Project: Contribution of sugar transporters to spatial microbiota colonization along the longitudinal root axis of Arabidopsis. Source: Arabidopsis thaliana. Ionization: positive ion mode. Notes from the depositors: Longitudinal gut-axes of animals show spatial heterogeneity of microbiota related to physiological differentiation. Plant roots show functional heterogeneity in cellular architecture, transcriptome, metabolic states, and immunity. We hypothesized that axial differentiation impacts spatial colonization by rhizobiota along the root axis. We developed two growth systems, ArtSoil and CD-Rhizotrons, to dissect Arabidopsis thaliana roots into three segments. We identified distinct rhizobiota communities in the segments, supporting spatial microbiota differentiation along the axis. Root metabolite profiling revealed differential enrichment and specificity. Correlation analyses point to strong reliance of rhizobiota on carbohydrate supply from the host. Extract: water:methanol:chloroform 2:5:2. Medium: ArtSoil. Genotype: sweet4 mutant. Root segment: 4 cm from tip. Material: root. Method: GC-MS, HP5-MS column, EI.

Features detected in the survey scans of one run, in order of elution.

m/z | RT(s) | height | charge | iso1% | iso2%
160.1 | 1399 | 1.9e3 | - | - | -
129.1 | 1399 | 1.0e4 | - | - | -
95.1 | 1399 | 4.8e3 | - | - | -
121.0 | 1399 | 3.7e3 | - | - | -
161.0 | 1399 | 2.8e3 | - | - | -
123.0 | 1399 | 2.1e3 | - | - | -
261.2 | 1399 | 2.0e3 | - | - | -
155.0 | 1399 | 1.7e3 | - | - | -
108.0 | 1399 | 1.3e3 | - | - | -
145.1 | 1399 | 3.8e3 | - | - | -
107.0 | 1399 | 3.5e3 | - | - | -
105.0 | 1399 | 3.5e3 | - | - | -
143.0 | 1399 | 2.5e3 | - | - | -
173.1 | 1399 | 1.8e3 | - | - | -
203.0 | 1399 | 1.8e3 | - | - | -
213.1 | 1399 | 1.7e3 | - | - | -
215.1 | 1399 | 1.5e3 | - | - | -
343.3 | 1400 | 9.2e3 | 1 | 32 | -
382.3 | 1400 | 8.2e3 | 1 | 36 | -
97.0 | 1400 | 4.3e3 | - | - | -
342.2 | 1400 | 3.5e3 | - | - | -
472.4 | 1400 | 3.4e3 | 1 | 47 | 17
163.0 | 1400 | 3.2e3 | - | - | -
159.0 | 1400 | 3.2e3 | - | - | -
130.0 | 1400 | 2.5e3 | - | - | -
120.0 | 1400 | 2.2e3 | - | - | -
175.1 | 1400 | 1.9e3 | - | - | -
146.0 | 1400 | 1.7e3 | - | - | -
229.1 | 1400 | 1.3e3 | - | - | -
367.3 | 1400 | 4.0e3 | 1 | 32 | -
243.0 | 1400 | 1.3e3 | - | - | -
257.0 | 1400 | 2.6e3 | - | - | -
361.1 | 1400 | 1.5e3 | - | - | -
233.1 | 1400 | 1.5e3 | - | - | -
259.1 | 1400 | 1.3e3 | - | - | -
165.1 | 1400 | 2.1e3 | - | - | -
232.0 | 1401 | 2.4e3 | - | - | -
258.0 | 1401 | 1.6e3 | - | - | -
295.0 | 1403 | 1.3e3 | - | - | -
204.0 | 1405 | 4.0e3 | - | - | -
116.0 | 1409 | 1.5e3 | - | - | -
189.0 | 1411 | 2.1e3 | - | - | -
229.1 | 1411 | 1.5e3 | - | - | -
141.0 | 1411 | 1.3e3 | - | - | -
134.0 | 1411 | 2.3e3 | - | - | -
239.1 | 1411 | 2.2e3 | - | - | -
175.1 | 1411 | 1.9e3 | - | - | -
228.1 | 1411 | 1.5e3 | - | - | -
145.1 | 1411 | 6.1e3 | - | - | -
95.0 | 1411 | 5.5e3 | - | - | -
91.0 | 1411 | 4.7e3 | - | - | -
109.1 | 1411 | 4.4e3 | - | - | -
143.0 | 1411 | 3.7e3 | - | - | -
173.1 | 1411 | 3.5e3 | - | - | -
130.0 | 1411 | 3.1e3 | - | - | -
171.0 | 1411 | 2.6e3 | - | - | -
137.0 | 1411 | 2.4e3 | - | - | -
211.0 | 1411 | 2.3e3 | - | - | -
372.3 | 1411 | 2.0e3 | - | - | -
160.0 | 1411 | 1.9e3 | - | - | -
187.1 | 1411 | 1.6e3 | - | - | -
144.0 | 1411 | 1.5e3 | - | - | -
214.0 | 1411 | 1.5e3 | - | - | -
122.0 | 1411 | 1.5e3 | - | - | -
394.4 | 1411 | 1.0e4 | 1 | 32 | 8
484.5 | 1411 | 8.9e3 | 1 | 38 | 13
159.1 | 1411 | 6.7e3 | - | - | -
355.2 | 1411 | 6.5e3 | - | - | -
97.1 | 1411 | 6.0e3 | - | - | -
119.0 | 1411 | 5.8e3 | - | - | -
107.0 | 1411 | 4.6e3 | - | - | -
93.1 | 1411 | 4.4e3 | - | - | -
139.1 | 1411 | 4.3e3 | 1 | 18 | -
379.3 | 1411 | 4.2e3 | 1 | 28 | 9
161.1 | 1411 | 4.0e3 | - | - | -
67.0 | 1411 | 4.0e3 | - | - | -
213.1 | 1411 | 3.9e3 | - | - | -
215.1 | 1411 | 3.3e3 | - | - | -
157.0 | 1411 | 3.1e3 | - | - | -
354.3 | 1411 | 2.9e3 | - | - | -
123.1 | 1411 | 2.7e3 | - | - | -
158.1 | 1411 | 2.3e3 | - | - | -
199.1 | 1411 | 2.3e3 | - | - | -
243.1 | 1411 | 2.2e3 | - | - | -
197.0 | 1411 | 2.2e3 | - | - | -
146.1 | 1411 | 2.2e3 | - | - | -
82.1 | 1411 | 2.0e3 | - | - | -
185.1 | 1411 | 1.9e3 | - | - | -
344.1 | 1411 | 1.7e3 | - | - | -
352.2 | 1411 | 1.7e3 | - | - | -
201.1 | 1411 | 1.6e3 | - | - | -
94.0 | 1411 | 1.5e3 | - | - | -
92.0 | 1411 | 1.4e3 | - | - | -
81.1 | 1411 | 9.2e3 | - | - | -
105.0 | 1411 | 4.7e3 | - | - | -
351.3 | 1411 | 4.3e3 | - | - | -
121.0 | 1411 | 4.1e3 | - | - | -
120.0 | 1411 | 2.3e3 | - | - | -
155.1 | 1411 | 2.1e3 | - | - | -
106.0 | 1411 | 1.5e3 | - | - | -
110.0 | 1411 | 1.5e3 | - | - | -
108.0 | 1411 | 1.5e3 | - | - | -
295.1 | 1411 | 1.4e3 | - | - | -
469.4 | 1411 | 1.4e3 | - | - | -
271.1 | 1412 | 2.8e3 | 1 | 29 | -
241.1 | 1412 | 1.7e3 | - | - | -
227.1 | 1412 | 1.4e3 | - | - | -
315.0 | 1417 | 2.1e3 | - | - | -
299.0 | 1418 | 1.3e3 | - | - | -
271.1 | 1420 | 2.4e3 | - | - | -
361.1 | 1420 | 3.7e3 | - | - | -
321.1 | 1420 | 3.1e3 | - | - | -
169.0 | 1420 | 2.2e3 | - | - | -
450.2 | 1421 | 3.5e3 | 1 | 47 | -
232.0 | 1421 | 2.6e3 | - | - | -
243.1 | 1421 | 2.0e3 | - | - | -
393.1 | 1421 | 6.0e3 | 1 | 41 | 22
362.1 | 1421 | 1.5e3 | - | - | -
324.9 | 1422 | 2.2e3 | - | - | -
328.0 | 1422 | 1.9e3 | - | - | -
145.0 | 1422 | 1.8e3 | - | - | -
401.9 | 1422 | 1.3e3 | - | - | -
341.0 | 1422 | 1.1e4 | 1 | 34 | -
282.0 | 1422 | 1.1e4 | - | - | -
222.1 | 1422 | 9.1e3 | - | - | -
431.1 | 1422 | 7.5e3 | 1 | 28 | 11
415.0 | 1422 | 3.5e3 | 1 | 40 | 29
503.1 | 1422 | 7.9e3 | 1 | 46 | -
267.0 | 1422 | 7.1e3 | - | - | -
369.1 | 1422 | 6.0e3 | 1 | 40 | 26
223.0 | 1422 | 5.0e3 | 1 | 18 | -
268.0 | 1422 | 2.3e3 | - | - | -
324.9 | 1422 | 2.2e3 | - | - | -
279.0 | 1422 | 2.2e3 | - | - | -
284.0 | 1422 | 1.8e3 | - | - | -
339.0 | 1422 | 1.7e3 | - | - | -
401.0 | 1423 | 3.3e3 | - | - | -
398.9 | 1423 | 1.7e3 | - | - | -
505.1 | 1423 | 2.6e3 | - | - | -
70.0 | 1435 | 2.1e3 | - | - | -
154.0 | 1435 | 1.4e3 | - | - | -
178.1 | 1435 | 1.9e3 | - | - | -
186.0 | 1435 | 1.6e3 | - | - | -
61.0 | 1435 | 1.5e3 | - | - | -
91.0 | 1435 | 1.1e4 | - | - | -
213.1 | 1435 | 1.0e4 | - | - | -
203.1 | 1435 | 7.2e3 | - | - | -
117.0 | 1435 | 6.5e3 | - | - | -
157.1 | 1435 | 5.5e3 | - | - | -
137.1 | 1435 | 5.5e3 | - | - | -
125.1 | 1435 | 4.4e3 | - | - | -
171.1 | 1435 | 4.4e3 | - | - | -
108.1 | 1435 | 4.3e3 | - | - | -
187.1 | 1435 | 4.0e3 | - | - | -
144.1 | 1435 | 3.9e3 | - | - | -
259.2 | 1435 | 3.9e3 | - | - | -
94.1 | 1435 | 3.5e3 | - | - | -
273.2 | 1435 | 3.3e3 | - | - | -
118.0 | 1435 | 2.9e3 | - | - | -
82.0 | 1435 | 2.8e3 | - | - | -
241.1 | 1435 | 2.5e3 | - | - | -
196.0 | 1435 | 2.4e3 | - | - | -
172.0 | 1435 | 2.4e3 | - | - | -
80.0 | 1435 | 2.0e3 | - | - | -
484.4 | 1435 | 1.6e3 | - | - | -
285.0 | 1435 | 1.4e3 | - | - | -
202.1 | 1435 | 1.4e3 | - | - | -
163.1 | 1435 | 1.2e4 | 1 | 20 | -
143.1 | 1435 | 1.2e4 | - | - | -
93.1 | 1435 | 1.1e4 | - | - | -
71.1 | 1435 | 1.1e4 | - | - | -
160.1 | 1435 | 1.1e4 | - | - | -
85.1 | 1435 | 1.0e4 | - | - | -
120.0 | 1435 | 1.0e4 | - | - | -
97.1 | 1435 | 8.7e3 | - | - | -
123.1 | 1435 | 7.9e3 | - | - | -
177.1 | 1435 | 7.7e3 | - | - | -
83.1 | 1435 | 7.2e3 | - | - | -
175.1 | 1435 | 7.2e3 | - | - | -
215.1 | 1435 | 6.7e3 | - | - | -
155.1 | 1435 | 6.7e3 | - | - | -
67.1 | 1435 | 6.7e3 | - | - | -
329.2 | 1435 | 6.1e3 | 1 | 34 | -
189.1 | 1435 | 5.9e3 | - | - | -
134.0 | 1435 | 5.9e3 | - | - | -
132.1 | 1435 | 5.1e3 | - | - | -
199.1 | 1435 | 4.9e3 | - | - | -
201.1 | 1435 | 4.8e3 | - | - | -
106.1 | 1435 | 4.6e3 | - | - | -
261.2 | 1435 | 4.5e3 | 1 | 26 | 15
158.1 | 1435 | 4.2e3 | - | - | -
229.1 | 1435 | 4.1e3 | - | - | -
165.0 | 1435 | 4.1e3 | - | - | -
354.3 | 1435 | 4.1e3 | - | - | -
174.1 | 1435 | 4.0e3 | - | - | -
122.0 | 1435 | 4.0e3 | - | - | -
99.1 | 1435 | 3.8e3 | - | - | -
136.1 | 1435 | 3.7e3 | - | - | -
214.1 | 1435 | 3.5e3 | - | - | -
368.3 | 1435 | 3.3e3 | - | - | -
